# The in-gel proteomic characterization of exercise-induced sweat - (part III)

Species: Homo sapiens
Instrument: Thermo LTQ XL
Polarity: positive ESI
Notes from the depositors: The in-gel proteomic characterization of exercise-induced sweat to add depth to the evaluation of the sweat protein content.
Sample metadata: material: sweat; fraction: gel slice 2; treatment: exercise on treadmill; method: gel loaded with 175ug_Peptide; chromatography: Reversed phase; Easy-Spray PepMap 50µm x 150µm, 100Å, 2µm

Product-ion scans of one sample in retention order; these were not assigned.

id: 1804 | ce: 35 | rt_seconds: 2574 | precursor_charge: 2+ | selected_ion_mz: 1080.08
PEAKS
515.22   32
958.55   27
987.18   22
995.64   36
1004.70   73
1013.94   47
1035.55   22
1052.55   29
1061.43   92
1062.31   100
1063.38   36
1556.75   37
1557.72   21
1643.68   39

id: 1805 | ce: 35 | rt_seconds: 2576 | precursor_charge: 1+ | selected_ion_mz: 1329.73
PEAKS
639.27   12
754.34   12
759.37   24
771.47   12
987.40   24
1084.41   17
1292.38   12
1293.22   15
1294.11   12
1305.07   12
1310.05   26
1310.84   50
1312.01   74
1312.83   100

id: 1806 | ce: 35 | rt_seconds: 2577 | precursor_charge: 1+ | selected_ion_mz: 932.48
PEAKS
741.41   8
868.75   11
888.64   15
895.93   10
897.56   10
900.92   7
902.48   20
910.81   9
913.15   21
913.84   42
914.61   100
915.59   27
917.46   16
922.87   9

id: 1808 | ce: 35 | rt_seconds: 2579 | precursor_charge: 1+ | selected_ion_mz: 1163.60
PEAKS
555.27   14
609.41   23
684.19   9
702.39   13
724.59   18
783.47   10
795.32   9
801.34   15
912.50   14
930.53   21
1017.41   21
1134.05   11
1144.48   23
1145.41   100

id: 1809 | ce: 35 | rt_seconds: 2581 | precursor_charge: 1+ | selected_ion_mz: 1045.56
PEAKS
758.45   10
997.69   8
1001.50   24
1007.85   7
1009.24   11
1010.32   9
1014.53   6
1015.65   23
1022.55   7
1023.62   11
1025.84   9
1026.94   36
1027.66   100
1028.66   27

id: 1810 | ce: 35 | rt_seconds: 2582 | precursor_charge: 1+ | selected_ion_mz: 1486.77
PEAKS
1054.67   7
1055.67   3
1118.61   6
1405.71   8
1406.75   4
1422.83   100
1423.83   70
1468.95   5
1469.82   7
1470.71   4

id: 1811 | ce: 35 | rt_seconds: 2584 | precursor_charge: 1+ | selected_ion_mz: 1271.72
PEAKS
624.28   4
659.34   10
900.67   6
923.45   8
994.65   5
1012.46   8
1125.67   4
1142.59   4
1186.84   5
1222.04   5
1235.86   10
1252.39   12
1253.60   100
1254.82   7

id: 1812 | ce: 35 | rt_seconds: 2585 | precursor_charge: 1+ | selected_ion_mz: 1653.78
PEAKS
625.26   22
867.52   20
1125.65   9
1143.56   100
1485.51   10
1593.99   10
1597.20   9
1600.42   10
1616.79   9
1617.74   23
1618.74   34
1634.56   20
1635.74   68
1636.75   15

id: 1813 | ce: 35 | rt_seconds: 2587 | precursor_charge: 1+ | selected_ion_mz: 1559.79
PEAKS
783.46   12
801.53   11
951.29   10
1163.57   9
1276.74   32
1326.47   12
1390.58   20
1476.76   7
1494.82   100
1495.81   20
1498.65   20
1514.97   7
1541.18   58
1542.04   23

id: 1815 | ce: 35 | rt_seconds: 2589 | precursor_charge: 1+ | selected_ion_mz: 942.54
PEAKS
342.42   8
343.27   16
360.17   100
458.37   7
475.32   8
525.34   10
635.38   7
699.43   9
751.42   9
897.64   8
907.68   19
908.79   7
924.50   75
925.58   75

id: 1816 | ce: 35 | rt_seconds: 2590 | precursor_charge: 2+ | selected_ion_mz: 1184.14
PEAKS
475.32   25
588.45   29
716.47   70
829.54   67
942.63   100
1165.75   32
1166.58   61
1167.44   37
1169.72   36
1425.76   35
1570.83   29
1651.88   32
1671.82   50
1892.95   26

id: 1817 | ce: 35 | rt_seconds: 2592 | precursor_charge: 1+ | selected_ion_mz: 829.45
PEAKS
343.12   16
360.16   100
567.18   15
571.44   12
638.46   12
714.81   11
792.89   15
794.43   23
795.51   25
808.44   12
809.25   8
810.71   65
811.55   72
812.51   57

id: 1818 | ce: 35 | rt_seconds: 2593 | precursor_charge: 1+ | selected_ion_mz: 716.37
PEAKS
360.18   20
525.32   5
638.50   5
680.27   8
681.33   6
695.92   3
697.84   30
698.49   100
699.46   65

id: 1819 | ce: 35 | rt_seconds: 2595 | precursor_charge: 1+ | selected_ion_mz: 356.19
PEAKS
227.11   5
242.35   6
243.10   33
266.97   5
268.06   11
297.02   8
304.09   5
310.13   8
315.06   6
321.13   32
322.08   7
328.15   6
338.10   100
339.27   69

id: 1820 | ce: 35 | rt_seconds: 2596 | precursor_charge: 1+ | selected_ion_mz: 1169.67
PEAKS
360.19   16
827.45   23
1047.00   7
1054.66   13
1125.23   11
1133.87   10
1137.52   7
1138.58   9
1144.97   7
1147.93   11
1149.13   10
1151.10   43
1151.84   39
1152.71   100

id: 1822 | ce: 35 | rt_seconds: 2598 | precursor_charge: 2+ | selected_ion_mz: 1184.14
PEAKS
588.37   31
716.41   72
829.46   63
942.68   100
1165.79   36
1166.55   76
1167.46   68
1169.53   38
1425.57   49
1570.81   27
1651.83   33
1671.79   48
1779.87   26
1892.81   33

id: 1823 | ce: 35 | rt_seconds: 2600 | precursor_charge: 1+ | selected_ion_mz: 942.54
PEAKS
343.08   17
360.30   100
768.49   18
827.75   36
898.61   16
905.75   22
907.68   17
908.72   21
918.20   18
921.80   15
922.96   19
923.94   79
924.61   85
925.55   96

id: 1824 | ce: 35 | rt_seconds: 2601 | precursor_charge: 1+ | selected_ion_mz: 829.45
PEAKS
343.28   14
360.21   92
715.17   14
734.63   14
783.21   16
784.49   16
792.72   21
794.53   23
795.56   13
808.86   25
809.92   17
810.75   100
811.65   87
812.47   61

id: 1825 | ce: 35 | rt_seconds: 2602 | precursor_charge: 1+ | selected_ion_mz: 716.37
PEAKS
360.14   20
525.41   4
638.23   4
669.81   3
672.02   6
678.01   4
680.02   10
681.06   11
695.88   5
697.77   48
698.45   100
699.45   72
701.00   4
706.98   7

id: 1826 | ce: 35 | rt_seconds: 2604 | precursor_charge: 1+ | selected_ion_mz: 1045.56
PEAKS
758.52   12
985.66   12
997.42   8
999.15   8
1001.56   20
1008.60   14
1009.54   13
1010.59   8
1015.58   21
1022.93   9
1023.92   10
1026.59   32
1027.48   100
1028.63   27

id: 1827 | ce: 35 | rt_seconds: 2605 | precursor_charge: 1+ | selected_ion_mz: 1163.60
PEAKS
537.33   15
555.42   13
609.49   17
801.46   14
866.55   12
912.46   18
930.52   30
1127.24   19
1128.06   15
1136.35   13
1141.24   14
1144.68   65
1145.54   100
1146.66   14

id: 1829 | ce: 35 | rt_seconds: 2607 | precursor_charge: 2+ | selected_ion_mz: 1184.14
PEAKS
588.41   22
716.36   49
829.52   60
942.59   60
943.61   25
1165.36   20
1166.40   100
1167.54   31
1425.66   29
1469.71   20
1538.71   22
1634.83   20
1651.87   28
1671.95   30

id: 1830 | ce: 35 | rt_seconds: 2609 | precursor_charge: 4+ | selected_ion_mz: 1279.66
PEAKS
827.51   64
1051.48   100
1176.02   35
1177.78   35
1195.32   86
1260.70   99
1261.74   39
1352.63   51
1409.38   33
1414.44   35
1428.59   58
1430.44   61
1531.97   38
1576.15   57

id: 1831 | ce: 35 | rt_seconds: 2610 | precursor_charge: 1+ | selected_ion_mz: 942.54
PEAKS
360.21   100
525.25   17
827.50   23
829.56   17
897.62   18
903.63   15
905.98   20
907.55   24
911.98   20
922.09   19
924.06   83
924.71   49
925.55   89
927.93   18

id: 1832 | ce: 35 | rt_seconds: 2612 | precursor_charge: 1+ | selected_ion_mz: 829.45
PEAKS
343.19   11
360.28   51
567.29   13
714.63   11
734.84   10
783.11   12
793.04   39
794.39   20
795.56   20
809.00   19
810.54   79
811.40   100
812.40   51
813.82   14

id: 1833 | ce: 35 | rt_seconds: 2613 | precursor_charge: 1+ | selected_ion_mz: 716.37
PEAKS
360.24   11
601.66   3
638.33   4
669.88   3
680.17   6
681.28   6
688.38   4
695.99   4
697.58   16
698.41   100
699.51   43
706.65   4

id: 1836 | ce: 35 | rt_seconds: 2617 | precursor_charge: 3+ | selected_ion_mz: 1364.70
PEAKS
570.43   31
1065.10   41
1065.84   35
1190.97   27
1229.01   29
1280.94   57
1460.47   39
1488.60   29
1517.48   61
1630.66   100
1753.21   35
1762.16   55
1762.89   27
1785.80   33

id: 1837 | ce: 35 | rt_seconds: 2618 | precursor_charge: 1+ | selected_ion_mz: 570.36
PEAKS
325.26   69
343.26   14
360.27   28
396.33   59
407.28   25
424.18   69
441.15   13
442.28   18
483.37   13
535.35   12
551.33   43
551.93   37
552.79   100
561.39   14

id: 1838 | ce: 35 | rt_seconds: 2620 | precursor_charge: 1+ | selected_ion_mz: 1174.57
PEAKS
1138.73   5
1146.71   4
1155.96   19
1156.68   100
1159.07   3

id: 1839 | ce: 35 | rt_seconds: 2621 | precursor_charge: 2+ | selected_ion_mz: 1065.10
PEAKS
570.44   43
690.44   20
836.71   28
951.24   50
1011.59   23
1037.78   29
1042.94   20
1045.88   28
1046.90   100
1047.85   40
1431.85   31
1439.85   30
1559.83   52
1560.92   42
